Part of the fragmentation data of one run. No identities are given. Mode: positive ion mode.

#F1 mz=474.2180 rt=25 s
  (276.992, 5)
  (145.050, 5)
  (133.102, 8)
  (132.101, 100)
  (132.075, 5)
  (87.102, 5)
  (86.096, 49)

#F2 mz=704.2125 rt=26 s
  (441.090, 4)
  (366.109, 10)
  (365.106, 100)
  (362.096, 44)
  (281.070, 47)
  (272.065, 11)
  (209.048, 4)
  (203.051, 8)
  (200.044, 10)
  (191.039, 5)
  (185.042, 4)
  (163.059, 14)
  (145.049, 15)
  (127.038, 7)

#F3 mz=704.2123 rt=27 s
  (366.107, 8)
  (365.105, 100)
  (363.100, 4)
  (362.096, 39)
  (281.070, 42)
  (272.065, 11)
  (209.049, 6)
  (203.052, 10)
  (200.044, 14)
  (191.039, 7)
  (185.042, 5)
  (163.060, 12)
  (145.049, 14)
  (127.038, 7)

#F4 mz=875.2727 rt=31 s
  (533.657, 5)
  (533.153, 12)
  (441.091, 2)
  (364.094, 3)
  (363.099, 9)
  (362.097, 100)
  (281.069, 35)
  (272.064, 10)

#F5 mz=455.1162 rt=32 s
  (455.116, 100)
  (293.067, 5)
  (281.069, 5)
  (279.039, 3)
  (209.048, 4)
  (200.042, 12)
  (192.040, 5)
  (191.038, 7)
  (127.037, 3)

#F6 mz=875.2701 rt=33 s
  (534.161, 2)
  (533.657, 5)
  (533.154, 13)
  (364.093, 2)
  (363.100, 8)
  (362.097, 100)
  (282.075, 2)
  (281.070, 25)
  (272.065, 9)
  (200.045, 2)

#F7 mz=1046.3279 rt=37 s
  (534.161, 5)
  (533.655, 11)
  (533.156, 25)
  (366.107, 13)
  (365.106, 100)
  (364.092, 3)
  (363.098, 10)
  (362.097, 71)
  (360.148, 15)
  (325.112, 7)
  (289.091, 4)
  (281.072, 8)
  (163.060, 14)
  (145.050, 6)

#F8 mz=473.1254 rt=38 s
  (473.126, 100)
  (311.073, 13)
  (200.042, 6)

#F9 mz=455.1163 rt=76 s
  (455.116, 100)
  (293.065, 14)
  (167.023, 4)
  (140.070, 4)

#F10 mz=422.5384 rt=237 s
  (393.972, 24)
  (167.024, 58)
  (149.011, 85)
  (131.001, 100)
  (119.002, 24)
  (116.985, 20)

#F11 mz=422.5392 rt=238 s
  (415.977, 24)
  (393.977, 20)
  (331.949, 24)
  (149.012, 100)
  (148.989, 23)
  (131.001, 87)
  (98.977, 17)

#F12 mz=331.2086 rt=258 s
  (331.207, 100)
  (329.192, 4)
  (177.007, 3)
  (150.064, 6)
  (149.060, 57)
  (149.010, 6)
  (131.001, 5)
  (105.033, 13)

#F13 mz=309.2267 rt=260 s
  (245.103, 15)
  (230.079, 6)
  (218.021, 11)
  (173.057, 7)
  (157.078, 6)
  (156.076, 100)
  (156.011, 47)
  (155.068, 6)
  (154.061, 10)
  (141.051, 3)
  (127.048, 3)
  (110.061, 2)
  (108.044, 28)
  (92.049, 12)

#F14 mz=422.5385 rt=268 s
  (393.972, 15)
  (203.049, 15)
  (167.023, 54)
  (149.011, 92)
  (131.001, 100)

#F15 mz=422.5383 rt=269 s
  (365.103, 19)
  (223.051, 20)
  (173.011, 20)
  (167.021, 81)
  (149.011, 100)
  (131.000, 78)
  (112.989, 25)

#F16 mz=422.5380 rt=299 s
  (393.974, 15)
  (167.026, 52)
  (150.016, 14)
  (149.012, 100)
  (134.989, 15)
  (132.005, 29)
  (131.001, 81)
  (116.982, 14)
  (112.992, 23)

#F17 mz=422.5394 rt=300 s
  (289.942, 16)
  (167.022, 37)
  (149.012, 100)
  (131.001, 57)

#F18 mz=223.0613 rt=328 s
  (209.012, 100)
  (207.034, 38)
  (197.012, 12)
  (191.002, 48)
  (167.022, 12)
  (164.982, 12)
  (149.011, 40)
  (131.005, 27)
  (125.019, 17)
  (105.032, 18)
  (98.976, 15)

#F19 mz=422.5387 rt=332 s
  (365.112, 20)
  (167.022, 55)
  (149.012, 100)
  (131.001, 85)

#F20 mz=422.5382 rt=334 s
  (365.104, 23)
  (185.038, 19)
  (167.024, 33)
  (149.009, 91)
  (131.001, 100)

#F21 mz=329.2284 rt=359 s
  (329.229, 27)
  (177.008, 6)
  (150.062, 5)
  (149.059, 100)
  (105.032, 19)
  (98.983, 15)

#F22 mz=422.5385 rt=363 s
  (185.044, 21)
  (167.021, 48)
  (149.011, 85)
  (131.001, 100)

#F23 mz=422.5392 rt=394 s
  (365.103, 41)
  (167.021, 33)
  (149.010, 100)
  (131.000, 67)

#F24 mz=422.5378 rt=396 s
  (365.105, 42)
  (203.049, 31)
  (167.022, 42)
  (149.012, 100)
  (131.003, 46)

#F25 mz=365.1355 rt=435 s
  (365.136, 100)
  (243.099, 6)
  (203.052, 23)
  (185.037, 6)
  (105.032, 4)

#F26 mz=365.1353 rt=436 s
  (365.135, 100)
  (261.020, 3)
  (243.098, 7)
  (203.051, 20)
  (185.041, 4)
  (160.004, 2)
  (105.033, 2)

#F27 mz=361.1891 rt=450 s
  (361.191, 100)
  (279.040, 6)
  (261.030, 10)
  (219.016, 6)
  (203.051, 13)
  (191.038, 9)
  (189.004, 6)
  (179.002, 5)
  (163.075, 9)
  (129.020, 12)
  (105.035, 6)

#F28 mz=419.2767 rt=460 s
  (419.277, 100)
  (293.138, 8)
  (275.129, 5)
  (221.080, 3)
  (217.085, 3)
  (189.006, 5)
  (170.996, 4)
  (149.012, 7)
  (142.058, 3)
  (131.002, 4)

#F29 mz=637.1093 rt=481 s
  (637.108, 100)
  (425.207, 7)
  (417.028, 7)
  (361.024, 6)
  (337.093, 7)

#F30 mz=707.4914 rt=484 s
  (707.492, 100)
  (367.111, 1)
  (366.108, 5)
  (365.105, 38)
  (203.051, 2)
  (191.034, 1)
  (185.040, 1)
  (133.085, 2)
  (89.061, 1)

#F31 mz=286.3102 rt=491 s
  (286.312, 16)
  (284.331, 100)
  (175.012, 5)
  (85.102, 5)

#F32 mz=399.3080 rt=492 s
  (399.308, 100)
  (287.139, 3)
  (249.084, 2)
  (232.082, 4)
  (231.077, 37)
  (193.025, 4)
  (177.017, 2)
  (176.018, 5)
  (175.015, 61)
  (111.118, 2)

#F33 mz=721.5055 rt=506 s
  (721.507, 100)
  (365.102, 5)

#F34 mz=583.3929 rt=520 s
  (583.392, 100)
  (558.014, 7)
  (389.252, 5)
  (365.105, 7)

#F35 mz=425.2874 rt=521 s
  (425.288, 100)
  (366.112, 5)
  (365.106, 27)
  (203.053, 19)
  (185.043, 4)

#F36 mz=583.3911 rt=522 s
  (583.391, 100)
  (505.334, 5)
  (365.103, 7)
  (203.055, 5)

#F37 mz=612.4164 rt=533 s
  (612.412, 100)
  (505.340, 4)
  (389.250, 4)
  (365.105, 9)

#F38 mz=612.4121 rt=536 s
  (612.411, 100)
  (365.105, 14)

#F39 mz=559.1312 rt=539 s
  (559.132, 100)
  (358.069, 4)
  (357.069, 15)
  (355.069, 4)
  (301.058, 7)
  (300.063, 3)
  (299.063, 7)
  (287.004, 8)
  (285.007, 5)
  (227.037, 3)
  (226.051, 4)
  (225.050, 7)
  (224.064, 7)
  (223.062, 9)

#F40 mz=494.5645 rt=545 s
  (494.566, 100)
  (365.104, 17)
  (185.042, 4)

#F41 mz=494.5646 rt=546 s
  (494.567, 100)
  (418.244, 4)
  (365.105, 12)
  (203.051, 4)

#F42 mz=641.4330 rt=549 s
  (641.436, 100)
  (389.245, 4)
  (365.106, 11)
  (311.303, 4)

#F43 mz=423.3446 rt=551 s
  (423.344, 100)
  (366.104, 7)
  (365.106, 48)
  (242.286, 6)
  (203.053, 22)
  (185.041, 8)
  (184.132, 5)

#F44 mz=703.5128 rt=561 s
  (366.107, 4)
  (365.255, 2)
  (365.107, 34)
  (364.254, 25)
  (363.251, 100)
  (252.128, 2)
  (251.125, 15)
  (203.054, 2)
  (138.999, 5)

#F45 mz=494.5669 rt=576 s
  (494.566, 100)
  (365.109, 5)

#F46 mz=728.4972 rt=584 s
  (728.496, 100)
  (564.378, 4)
  (393.303, 4)
  (366.114, 5)
  (365.109, 21)
  (338.110, 4)
  (337.105, 22)

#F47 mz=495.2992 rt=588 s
  (495.300, 100)
  (363.200, 1)

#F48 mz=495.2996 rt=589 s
  (495.302, 100)
  (381.802, 3)

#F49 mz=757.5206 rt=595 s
  (757.517, 100)
  (755.455, 6)
  (505.329, 5)
  (447.297, 4)
  (365.105, 20)
  (117.089, 4)

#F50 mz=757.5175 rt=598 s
  (757.517, 100)
  (587.940, 5)
  (366.114, 7)
  (365.108, 25)
  (203.053, 5)
  (201.037, 7)
  (184.072, 11)

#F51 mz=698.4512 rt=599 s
  (698.449, 55)
  (696.109, 54)
  (695.114, 100)
  (675.452, 6)
  (366.110, 7)
  (365.107, 58)
  (203.055, 4)
  (185.044, 4)

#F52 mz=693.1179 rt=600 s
  (693.116, 100)
  (492.052, 2)
  (491.054, 2)
  (420.991, 3)
  (419.991, 2)
  (418.992, 2)
  (417.036, 3)
  (402.984, 1)
  (365.105, 5)
  (301.060, 1)
  (300.063, 1)
  (299.065, 2)
  (225.057, 3)
  (223.061, 2)

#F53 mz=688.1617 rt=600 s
  (490.049, 33)
  (489.055, 71)
  (419.996, 48)
  (418.996, 86)
  (416.034, 38)
  (415.037, 100)
  (401.984, 44)
  (400.984, 71)
  (365.106, 36)
  (355.070, 40)
  (299.061, 97)
  (223.062, 81)
  (167.054, 35)
  (149.042, 44)

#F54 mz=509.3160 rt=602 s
  (509.318, 100)
  (366.109, 98)
  (365.108, 87)
  (203.054, 81)

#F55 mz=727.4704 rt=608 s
  (727.472, 100)
  (704.483, 8)
  (367.109, 5)
  (366.099, 5)
  (365.103, 42)

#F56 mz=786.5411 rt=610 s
  (786.536, 100)
  (487.009, 7)
  (447.294, 4)
  (447.018, 4)
  (366.110, 6)
  (365.103, 31)
  (184.073, 11)

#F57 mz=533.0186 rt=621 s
  (426.792, 3)
  (381.802, 3)
  (367.115, 2)
  (366.107, 15)
  (365.105, 100)
  (363.779, 2)
  (318.788, 2)
  (282.280, 3)
  (204.054, 4)
  (203.053, 24)
  (185.039, 11)

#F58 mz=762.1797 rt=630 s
  (490.057, 44)
  (489.056, 70)
  (475.001, 59)
  (420.996, 34)
  (419.998, 42)
  (418.996, 100)
  (415.037, 58)
  (400.987, 54)
  (365.108, 81)
  (355.068, 77)
  (299.061, 51)
  (223.064, 71)
  (167.055, 55)
  (149.043, 42)

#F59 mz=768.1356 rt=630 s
  (768.135, 100)
  (492.050, 4)
  (491.053, 7)
  (417.036, 4)
  (402.972, 4)
  (366.109, 12)
  (365.103, 49)
  (301.057, 5)
  (167.057, 5)
  (149.044, 4)

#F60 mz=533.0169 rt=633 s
  (531.387, 3)
  (489.799, 2)
  (426.798, 3)
  (398.361, 2)
  (381.790, 3)
  (367.107, 3)
  (366.106, 14)
  (365.106, 100)
  (361.797, 2)
  (336.806, 3)
  (334.818, 2)
  (318.788, 3)
  (203.051, 28)
  (185.043, 14)

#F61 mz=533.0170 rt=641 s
  (531.388, 3)
  (426.796, 3)
  (381.798, 5)
  (367.108, 4)
  (366.111, 13)
  (365.106, 100)
  (336.800, 3)
  (282.277, 3)
  (203.053, 26)
  (185.041, 9)

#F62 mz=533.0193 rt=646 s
  (531.389, 4)
  (426.796, 3)
  (408.785, 3)
  (381.799, 5)
  (367.106, 5)
  (366.108, 16)
  (365.105, 100)
  (336.802, 4)
  (203.052, 33)
  (185.040, 9)

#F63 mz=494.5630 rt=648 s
  (494.567, 100)
  (478.496, 19)
  (426.799, 11)
  (381.803, 7)
  (365.104, 6)
  (354.805, 7)
  (336.800, 23)
  (318.787, 9)
  (280.871, 6)
  (242.281, 8)

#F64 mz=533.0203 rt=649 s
  (426.801, 3)
  (381.798, 5)
  (367.112, 3)
  (366.111, 16)
  (365.106, 100)
  (363.789, 3)
  (336.801, 5)
  (318.794, 3)
  (282.275, 2)
  (204.053, 2)
  (203.051, 31)
  (185.041, 14)

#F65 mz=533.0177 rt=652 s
  (531.380, 3)
  (426.797, 3)
  (381.798, 2)
  (367.112, 2)
  (366.106, 17)
  (365.104, 100)
  (354.811, 2)
  (336.800, 3)
  (318.790, 3)
  (282.283, 4)
  (204.055, 3)
  (203.052, 30)
  (185.041, 14)

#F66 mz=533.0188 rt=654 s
  (426.800, 2)
  (381.796, 3)
  (367.111, 4)
  (366.109, 14)
  (365.104, 100)
  (336.802, 3)
  (318.789, 2)
  (204.058, 2)
  (203.052, 25)
  (185.041, 11)

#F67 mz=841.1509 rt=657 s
  (841.153, 100)
  (565.082, 6)
  (498.967, 7)
  (491.057, 7)
  (476.003, 6)
  (420.989, 5)
  (417.044, 5)
  (365.107, 44)
  (361.030, 5)
  (359.024, 6)
  (355.069, 11)
  (337.103, 12)
  (299.062, 6)
  (167.053, 11)

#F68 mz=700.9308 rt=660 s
  (698.462, 3)
  (366.110, 14)
  (365.105, 100)
  (203.052, 14)
  (185.041, 8)

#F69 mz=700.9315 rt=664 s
  (698.455, 2)
  (367.107, 3)
  (366.107, 13)
  (365.105, 100)
  (203.051, 13)
  (185.042, 7)

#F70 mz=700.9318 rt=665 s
  (367.110, 3)
  (366.109, 18)
  (365.105, 100)
  (203.052, 14)
  (185.042, 9)

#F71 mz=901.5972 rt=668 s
  (901.598, 100)
  (899.123, 3)
  (824.538, 3)
  (823.558, 3)
  (707.456, 4)
  (649.413, 5)
  (591.368, 3)
  (533.329, 3)
  (475.283, 3)
  (417.243, 3)
  (366.109, 4)
  (365.105, 21)
  (337.106, 4)
  (200.120, 3)

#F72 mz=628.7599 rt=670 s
  (628.758, 100)
  (366.111, 13)
  (365.105, 78)
  (203.052, 17)
  (190.902, 7)
  (185.043, 13)

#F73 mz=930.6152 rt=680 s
  (930.616, 100)
  (928.646, 3)
  (824.544, 3)
  (823.538, 3)
  (765.504, 3)
  (707.438, 3)
  (649.397, 3)
  (475.289, 6)
  (417.246, 4)
  (367.104, 3)
  (366.110, 13)
  (365.106, 82)
  (359.204, 2)

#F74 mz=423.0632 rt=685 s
  (421.230, 5)
  (366.109, 11)
  (365.105, 100)
  (284.299, 4)
  (256.266, 11)
  (228.236, 7)
  (203.050, 39)
  (200.200, 18)
  (185.042, 14)

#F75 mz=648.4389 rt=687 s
  (648.439, 100)
  (447.297, 4)
  (438.792, 3)
  (394.243, 3)
  (366.112, 3)
  (365.105, 37)
  (338.122, 4)
  (337.105, 38)
  (203.051, 7)
  (186.122, 3)
  (157.105, 3)
  (81.024, 3)

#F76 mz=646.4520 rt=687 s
  (632.748, 9)
  (496.828, 13)
  (447.297, 13)
  (367.106, 9)
  (366.113, 22)
  (365.105, 100)
  (337.104, 44)
  (203.052, 19)

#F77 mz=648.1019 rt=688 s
  (648.107, 100)
  (632.419, 2)
  (447.292, 3)
  (423.258, 2)
  (417.251, 3)
  (366.109, 4)
  (365.102, 24)
  (338.104, 3)
  (337.104, 19)
  (203.048, 4)
  (157.108, 2)
  (117.091, 2)

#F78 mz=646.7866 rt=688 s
  (632.422, 12)
  (632.094, 18)
  (621.418, 14)
  (533.330, 13)
  (505.334, 9)
  (467.307, 10)
  (447.302, 9)
  (371.245, 10)
  (366.109, 13)
  (365.106, 100)
  (337.101, 50)
  (203.054, 16)

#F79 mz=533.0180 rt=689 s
  (367.110, 2)
  (366.110, 17)
  (365.104, 100)
  (204.057, 3)
  (203.053, 32)
  (186.049, 2)
  (185.042, 11)

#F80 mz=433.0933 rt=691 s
  (367.117, 4)
  (366.109, 19)
  (365.104, 100)
  (204.055, 6)
  (203.051, 83)
  (185.041, 18)

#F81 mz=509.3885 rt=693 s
  (509.387, 100)
  (507.328, 3)
  (492.553, 3)
  (418.336, 6)
  (417.321, 2)
  (365.114, 2)
  (325.169, 12)
  (282.309, 2)
  (254.283, 2)
  (236.127, 4)
  (235.124, 12)
  (221.112, 2)
  (220.110, 3)
  (203.055, 4)

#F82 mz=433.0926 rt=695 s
  (367.107, 5)
  (366.110, 15)
  (365.104, 100)
  (204.056, 6)
  (203.051, 45)
  (185.043, 21)

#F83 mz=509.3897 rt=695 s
  (509.389, 100)
  (507.310, 5)
  (418.328, 7)
  (365.107, 7)
  (326.174, 5)
  (325.169, 11)
  (235.122, 12)
  (220.113, 4)
  (203.053, 5)
  (132.985, 4)

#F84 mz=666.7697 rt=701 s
  (666.767, 100)
  (652.427, 5)
  (652.106, 5)
  (651.762, 7)
  (651.438, 5)
  (591.370, 4)
  (510.823, 6)
  (496.324, 5)
  (481.305, 6)
  (467.805, 5)
  (467.305, 5)
  (366.109, 13)
  (365.104, 83)
  (203.052, 11)

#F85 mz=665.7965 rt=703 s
  (663.466, 7)
  (651.769, 6)
  (651.434, 12)
  (649.406, 7)
  (622.044, 6)
  (510.329, 7)
  (505.329, 6)
  (475.287, 6)
  (452.286, 9)
  (438.292, 7)
  (366.109, 11)
  (365.106, 100)
  (203.052, 14)
  (185.039, 7)

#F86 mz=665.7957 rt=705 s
  (651.771, 11)
  (651.436, 5)
  (632.099, 5)
  (551.327, 6)
  (505.330, 5)
  (447.287, 6)
  (438.795, 7)
  (366.105, 15)
  (365.104, 100)
  (203.049, 15)
  (158.963, 10)
  (136.059, 7)
  (135.003, 8)

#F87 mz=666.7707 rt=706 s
  (666.771, 68)
  (663.450, 14)
  (608.393, 14)
  (607.391, 14)
  (552.331, 27)
  (551.326, 38)
  (496.269, 20)
  (495.266, 54)
  (440.208, 8)
  (439.202, 17)
  (366.108, 17)
  (365.105, 100)
  (185.042, 10)
  (158.965, 12)

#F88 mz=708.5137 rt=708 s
  (665.468, 8)
  (664.459, 34)
  (663.454, 75)
  (609.399, 8)
  (608.395, 38)
  (607.393, 100)
  (553.333, 5)
  (552.332, 35)
  (551.330, 87)
  (496.269, 16)
  (495.266, 59)
  (439.206, 7)
  (366.107, 6)
  (365.106, 67)

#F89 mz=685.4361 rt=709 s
  (685.436, 100)

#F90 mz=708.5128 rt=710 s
  (665.463, 9)
  (664.458, 46)
  (663.455, 92)
  (609.397, 9)
  (608.396, 56)
  (607.392, 100)
  (607.314, 5)
  (553.339, 6)
  (552.333, 38)
  (551.330, 96)
  (496.268, 17)
  (495.267, 68)
  (439.203, 10)
  (365.105, 36)

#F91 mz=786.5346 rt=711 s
  (664.469, 6)
  (663.451, 9)
  (608.398, 9)
  (607.390, 9)
  (552.336, 5)
  (551.331, 11)
  (495.265, 4)
  (366.112, 7)
  (365.104, 15)
  (126.086, 3)
  (125.080, 22)
  (124.087, 100)
  (123.091, 9)

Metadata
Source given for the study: food metagenome
MS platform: maXis
Material: 20% ABV
Method: dilution 1x
Dataset: GFOP - subsets - Qemistree
Tags: food, global foodomics
Accession: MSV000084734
